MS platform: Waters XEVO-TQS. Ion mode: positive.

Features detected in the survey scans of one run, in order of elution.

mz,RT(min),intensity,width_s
835.122,3.24,1.5e7,7
761.579,3.24,1.5e7,13
762.155,3.24,1.5e7,12
326.241,3.24,1.4e7,52
570.131,3.24,1.4e7,45
610.393,3.26,3.5e7,14
609.497,3.26,3.2e7,13
610.521,3.26,3.0e7,13
610.841,3.26,3.0e7,14
611.033,3.26,3.0e7,13
610.969,3.26,3.0e7,14
610.457,3.26,3.0e7,14
760.683,3.26,2.8e7,20
610.713,3.26,2.8e7,14
610.649,3.26,2.8e7,16
610.585,3.26,2.6e7,16
611.801,3.26,2.4e7,14
611.417,3.26,2.4e7,17
611.289,3.26,2.3e7,12
612.121,3.26,2.3e7,17
611.737,3.26,2.2e7,17
611.609,3.26,2.2e7,13
536.077,3.26,2.2e7,15
686.563,3.26,2.2e7,51
612.185,3.26,2.2e7,19
761.387,3.26,2.1e7,20
535.949,3.26,2.0e7,26
535.629,3.26,2.0e7,16
536.141,3.26,1.9e7,14
535.693,3.26,1.8e7,25
536.205,3.26,1.7e7,14
535.565,3.26,1.7e7,19
612.505,3.26,1.7e7,10
612.377,3.26,1.6e7,14
570.643,3.26,1.3e7,22
610.329,3.28,3.6e7,14
611.097,3.28,2.8e7,19
611.161,3.28,2.8e7,15
611.673,3.28,2.6e7,13
609.433,3.28,2.5e7,14
611.225,3.28,2.4e7,15
611.481,3.28,2.4e7,15
611.929,3.28,2.4e7,15
611.353,3.28,2.2e7,12
687.203,3.28,2.1e7,17
612.249,3.28,2.0e7,14
535.821,3.28,1.9e7,17
612.313,3.28,1.9e7,15
609.369,3.28,1.8e7,13
535.757,3.28,1.8e7,25
536.269,3.28,1.7e7,12
687.331,3.28,1.6e7,10
535.501,3.28,1.6e7,16
570.707,3.28,1.4e7,16
612.953,3.28,1.3e7,8
542.030,3.29,1.6e7,39
349.095,3.31,1.4e7,68
516.618,3.37,1.6e7,54
178.870,3.40,3.5e7,64
178.742,3.40,3.5e7,8
179.062,3.40,3.3e7,64
178.678,3.40,2.7e7,64
178.614,3.40,2.5e7,7
178.550,3.40,2.1e7,7
516.746,3.40,1.1e7,8
798.895,3.46,1.5e7,63
305.692,3.46,1.2e7,5
799.983,3.46,1.1e7,12
349.223,3.48,1.3e7,39
799.535,3.49,1.2e7,8
569.939,3.49,1.0e7,9
348.839,3.51,1.2e7,35
760.875,3.51,1.1e7,14
325.985,3.51,9.0e6,9
570.003,3.53,1.1e7,4
832.498,3.53,9.4e6,11
240.586,3.55,1.0e7,11
570.707,3.55,9.5e6,7
485.700,3.57,1.2e7,19
831.602,3.57,1.2e7,15
832.434,3.57,1.1e7,9
326.626,3.57,1.0e7,7
831.730,3.57,1.0e7,12
402.483,3.59,1.1e7,7
393.073,3.59,9.6e6,10
610.649,3.60,1.0e7,7
799.407,3.62,1.3e7,64
800.047,3.64,1.1e7,27
401.971,3.64,1.1e7,13
799.919,3.66,1.0e7,9
393.201,3.66,9.4e6,8
305.692,3.68,1.1e7,11
757.355,3.68,1.0e7,15
798.831,3.69,1.5e7,63
799.599,3.71,1.1e7,29
832.178,3.71,1.1e7,10
570.643,3.71,1.0e7,14
799.471,3.75,1.2e7,44
686.755,3.75,1.0e7,10
362.922,3.75,9.6e6,12
139.497,3.79,2.7e7,52
537.869,3.79,1.1e7,9
415.030,3.79,1.1e7,24
326.433,3.80,1.2e7,39
831.794,3.80,1.2e7,26
460.608,3.80,1.1e7,9
537.613,3.82,1.2e7,12
356.841,3.82,1.1e7,11
537.742,3.82,1.1e7,15
570.195,3.84,1.2e7,5
349.351,3.86,1.1e7,39
140.393,3.88,1.2e7,31
326.305,3.88,1.2e7,17
799.727,3.88,1.1e7,11
800.111,3.88,1.1e7,23
415.222,3.88,1.1e7,10
180.727,3.90,3.2e7,57
415.094,3.90,1.0e7,5
180.535,3.91,2.0e7,54
798.959,3.93,1.6e7,63
180.791,3.95,3.5e7,56
402.163,3.95,1.2e7,7
798.383,3.97,1.1e7,12
326.113,3.97,1.0e7,7
570.067,3.99,1.1e7,10
799.535,4.00,1.2e7,31
831.858,4.02,1.1e7,9
760.875,4.04,1.2e7,20
799.919,4.04,1.0e7,10
180.663,4.06,3.2e7,56
760.683,4.06,1.2e7,20
144.555,4.06,1.2e7,37
402.035,4.06,1.2e7,9
181.239,4.10,3.5e7,56
180.599,4.11,2.8e7,55
181.303,4.11,2.4e7,57
181.367,4.11,1.5e7,52
516.682,4.11,1.2e7,26
570.131,4.11,1.1e7,28
362.858,4.11,1.0e7,38
145.131,4.13,1.7e7,64
268.754,4.13,1.7e7,13
356.841,4.13,1.5e7,32
262.480,4.15,1.6e7,27
344.614,4.15,1.5e7,17
348.967,4.15,1.5e7,66
348.839,4.15,1.4e7,12
128.741,4.17,2.5e7,16
262.608,4.17,2.1e7,43
263.184,4.17,2.1e7,43
144.875,4.17,2.0e7,66
344.998,4.17,1.8e7,13
145.067,4.17,1.8e7,64
358.697,4.17,1.7e7,46
344.870,4.17,1.5e7,15
178.550,4.17,1.5e7,54
344.934,4.17,1.5e7,17
356.713,4.17,1.5e7,42
345.062,4.17,1.4e7,11
128.485,4.17,1.4e7,10
344.550,4.17,1.3e7,5
415.094,4.17,1.1e7,13
128.805,4.19,3.2e7,15
128.933,4.19,3.1e7,16
129.125,4.19,2.9e7,15
128.869,4.19,2.8e7,20
128.677,4.19,2.8e7,14
129.189,4.19,2.5e7,14
262.992,4.19,2.5e7,42
128.613,4.19,2.2e7,16
128.549,4.19,2.1e7,14
268.562,4.19,2.0e7,40
268.690,4.19,1.9e7,15
269.010,4.19,1.9e7,10
269.074,4.19,1.9e7,19
144.747,4.19,1.9e7,63
269.138,4.19,1.8e7,16
268.946,4.19,1.8e7,23
144.811,4.19,1.7e7,64
129.253,4.19,1.7e7,13
268.818,4.19,1.7e7,19
344.742,4.19,1.5e7,16
144.619,4.19,1.5e7,63
356.969,4.19,1.5e7,40
358.441,4.19,1.5e7,33
344.678,4.19,1.4e7,12
269.202,4.19,1.4e7,9
345.190,4.19,1.2e7,4
357.097,4.19,1.2e7,16
180.471,4.19,1.0e7,9
268.178,4.20,3.4e7,63
129.061,4.20,3.4e7,14
267.730,4.20,3.3e7,57
128.997,4.20,2.9e7,14
263.120,4.20,2.3e7,42
262.800,4.20,2.3e7,42
262.928,4.20,2.2e7,46
144.939,4.20,2.0e7,62
358.825,4.20,1.8e7,38
358.569,4.20,1.8e7,43
